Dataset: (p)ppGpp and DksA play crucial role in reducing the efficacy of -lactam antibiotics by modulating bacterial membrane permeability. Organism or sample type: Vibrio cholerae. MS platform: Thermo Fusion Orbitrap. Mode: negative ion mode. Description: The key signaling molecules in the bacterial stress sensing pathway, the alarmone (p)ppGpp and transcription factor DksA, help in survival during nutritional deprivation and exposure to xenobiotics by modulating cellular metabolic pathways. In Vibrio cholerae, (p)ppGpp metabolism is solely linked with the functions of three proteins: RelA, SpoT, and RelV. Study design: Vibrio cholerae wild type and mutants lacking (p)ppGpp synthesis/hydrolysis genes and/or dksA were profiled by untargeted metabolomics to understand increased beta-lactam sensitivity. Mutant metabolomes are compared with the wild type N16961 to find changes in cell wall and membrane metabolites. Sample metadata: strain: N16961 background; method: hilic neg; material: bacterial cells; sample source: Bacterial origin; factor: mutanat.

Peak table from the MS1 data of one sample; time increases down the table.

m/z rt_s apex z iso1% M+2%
339.9477 114 8.1e3 - - -
464.9866 116 4.4e4 - - -
785.6694 116 1.8e4 - - -
445.9875 116 1.6e4 - - -
641.6642 116 1.6e4 - - -
802.0055 116 1.4e4 - - -
843.6512 116 1.3e4 - - -
428.9854 116 1.2e4 - - -
679.6627 116 1.1e4 - - -
870.6794 116 1.1e4 - - -
506.6329 116 1.1e4 - - -
146.9669 116 9.3e3 - - -
487.4941 116 8.7e3 - - -
821.6696 116 7.9e3 - - -
892.0076 116 7.8e3 - - -
280.2051 116 7.2e3 - - -
413.9806 116 7.2e3 - - -
354.9860 118 3.5e4 - - -
355.9846 118 2.5e4 - - -
678.3311 118 2.2e4 - - -
942.0161 118 2.1e4 - - -
782.3408 118 2.0e4 - - -
678.9966 118 1.8e4 - - -
729.3370 118 1.7e4 - - -
161.9051 118 1.7e4 - - -
661.3289 118 1.7e4 - - -
553.9911 118 1.6e4 - - -
358.9801 118 1.5e4 - - -
305.9769 118 1.5e4 - - -
983.3418 118 1.5e4 - - -
842.2403 118 1.4e4 - - -
846.3144 118 1.3e4 - - -
604.9974 118 1.2e4 - - -
434.4908 118 1.2e4 - - -
639.6673 118 1.1e4 - - -
946.2575 118 1.1e4 - - -
950.2441 118 1.1e4 - - -
704.3063 118 9.6e3 - - -
839.7530 118 9.3e3 - - -
108.9196 120 3.7e4 - - -
945.5108 120 3.4e4 - - -
692.6704 120 3.0e4 - - -
943.0149 120 2.9e4 2 108 -
978.6831 120 2.9e4 - - -
982.0114 120 2.7e4 - - -
784.3382 120 2.5e4 - - -
874.6733 120 2.0e4 - - -
702.3097 120 1.8e4 - - -
876.0048 120 1.7e4 - - -
838.7564 120 1.5e4 2 65 -
819.6735 120 1.5e4 - - -
930.7625 120 1.4e4 2 81 -
479.3258 120 1.4e4 - - -
768.0011 120 1.3e4 - - -
932.2605 120 1.3e4 2 84 -
728.6718 120 1.3e4 - - -
702.9753 120 1.2e4 - - -
836.3425 120 1.2e4 - - -
701.6440 120 1.2e4 - - -
876.7603 120 1.1e4 2 111 -
784.0050 120 1.1e4 - - -
505.9673 120 9.5e3 - - -
514.9943 120 8.9e3 - - -
478.6601 120 8.3e3 - - -
498.3251 122 4.4e4 - - -
979.3484 122 3.6e4 - - -
497.6595 122 2.7e4 - - -
675.6682 122 2.1e4 - - -
327.4859 122 2.0e4 - - -
496.9939 122 1.8e4 - - -
801.3403 122 1.7e4 - - -
302.9813 122 1.7e4 - - -
501.6536 122 1.6e4 - - -
623.9965 122 1.5e4 - - -
551.3282 122 1.5e4 - - -
480.3100 122 1.5e4 - - -
764.6727 122 1.5e4 - - -
606.9947 122 1.4e4 - - -
426.9884 122 1.3e4 - - -
488.4928 122 1.2e4 - - -
878.2589 122 1.2e4 2 89 -
289.1942 122 1.1e4 - - -
821.0045 122 1.0e4 - - -
929.0083 122 1.0e4 - - -
769.3330 122 1.0e4 - - -
924.3492 122 9.6e3 - - -
836.2579 122 9.2e3 2 143 -
589.3263 122 8.7e3 - - -
834.5114 122 8.6e3 - - -
405.9923 122 7.9e3 - - -
695.9988 123 5.4e4 - - -
838.5060 123 5.2e4 1 67 32
329.4829 123 4.6e4 - - -
301.9828 123 4.6e4 - - -
837.5072 123 4.5e4 - - -
330.4815 123 4.3e4 - - -
693.3362 123 4.2e4 1 30 -
498.9909 123 4.0e4 - - -
303.9798 123 3.9e4 - - -
499.6566 123 3.8e4 - - -
356.9831 123 3.6e4 - - -
407.9894 123 3.6e4 - - -
981.3453 123 3.6e4 1 26 -
460.9925 123 3.5e4 - - -
677.6655 123 2.9e4 - - -
500.3222 123 2.7e4 - - -
765.3385 123 2.5e4 - - -
730.0027 123 2.5e4 1 48 76
835.5102 123 2.4e4 - - -
658.6665 123 2.4e4 - - -
766.6698 123 2.4e4 - - -
480.6573 123 2.3e4 - - -
783.6719 123 2.3e4 - - -
642.3300 123 2.1e4 - - -
731.3338 123 2.1e4 - - -
382.4862 123 2.1e4 - - -
872.0106 123 2.1e4 - - -
800.6742 123 2.0e4 - - -
479.9916 123 2.0e4 - - -
697.9957 123 2.0e4 - - -
481.9886 123 1.9e4 - - -
657.3351 123 1.9e4 - - -
437.4864 123 1.9e4 - - -
91.9665 123 1.9e4 - - -
383.4848 123 1.8e4 - - -
490.4899 123 1.8e4 - - -
675.0028 123 1.8e4 - - -
463.6551 123 1.7e4 3 137 -
875.3392 123 1.7e4 - - -
553.3256 123 1.7e4 - - -
787.0005 123 1.7e4 - - -
926.3452 123 1.6e4 - - -
640.9984 123 1.6e4 - - -
844.3171 123 1.6e4 - - -
944.6788 123 1.5e4 - - -
443.9904 123 1.5e4 - - -
925.6791 123 1.5e4 - - -
444.6562 123 1.4e4 - - -
732.6664 123 1.4e4 - - -
587.9951 123 1.4e4 - - -
276.4797 123 1.3e4 - - -
846.9789 123 1.3e4 - - -
381.4877 123 1.3e4 - - -
749.6676 123 1.3e4 - - -
587.3292 123 1.2e4 - - -
220.9380 123 1.2e4 - - -
491.4883 123 1.2e4 - - -
332.4785 123 1.2e4 - - -
300.9842 123 1.1e4 - - -
606.3288 123 1.1e4 - - -
588.6607 123 1.1e4 - - -
465.9851 123 1.1e4 - - -
986.3257 123 9.6e3 - - -
764.0063 123 9.1e3 - - -
114.8940 123 8.8e3 - - -
941.5171 123 8.2e3 - - -
700.3129 123 7.9e3 - - -
458.9953 123 7.0e3 - - -
839.3380 125 5.0e4 1 15 35
74.9400 125 5.0e4 - - -
409.9863 125 4.6e4 - - -
946.0100 125 3.7e4 2 77 -
106.9226 125 3.7e4 - - -
96.9874 125 3.4e4 - - -
127.9432 125 3.4e4 - - -
980.6803 125 3.4e4 - - -
248.9795 125 3.3e4 - - -
980.0143 125 3.3e4 - - -
328.4844 125 3.3e4 - - -
411.9834 125 3.1e4 - - -
766.0043 125 2.9e4 - - -
515.9929 125 2.8e4 1 54 105
785.0036 125 2.8e4 - - -
331.4800 125 2.7e4 - - -
873.3422 125 2.7e4 - - -
978.0177 125 2.7e4 - - -
659.3319 125 2.6e4 - - -
783.0063 125 2.6e4 - - -
676.9997 125 2.6e4 - - -
660.6633 125 2.6e4 - - -
659.9976 125 2.6e4 - - -
874.0079 125 2.4e4 - - -
942.5153 125 2.4e4 - - -
461.9911 125 2.4e4 3 47 -
840.6694 125 2.3e4 3 76 -
551.9942 125 2.3e4 - - -
834.6782 125 2.3e4 3 147 -
872.6761 125 2.2e4 - - -
552.6598 125 2.2e4 - - -
676.3339 125 2.2e4 - - -
982.6772 125 2.1e4 - - -
246.9824 125 2.1e4 - - -
516.6585 125 2.1e4 3 74 -
730.6687 125 2.0e4 - - -
250.9766 125 2.0e4 - - -
481.3231 125 2.0e4 - - -
767.3353 125 2.0e4 - - -
692.0045 125 2.0e4 - - -
834.0124 125 2.0e4 - - -
658.0008 125 2.0e4 - - -
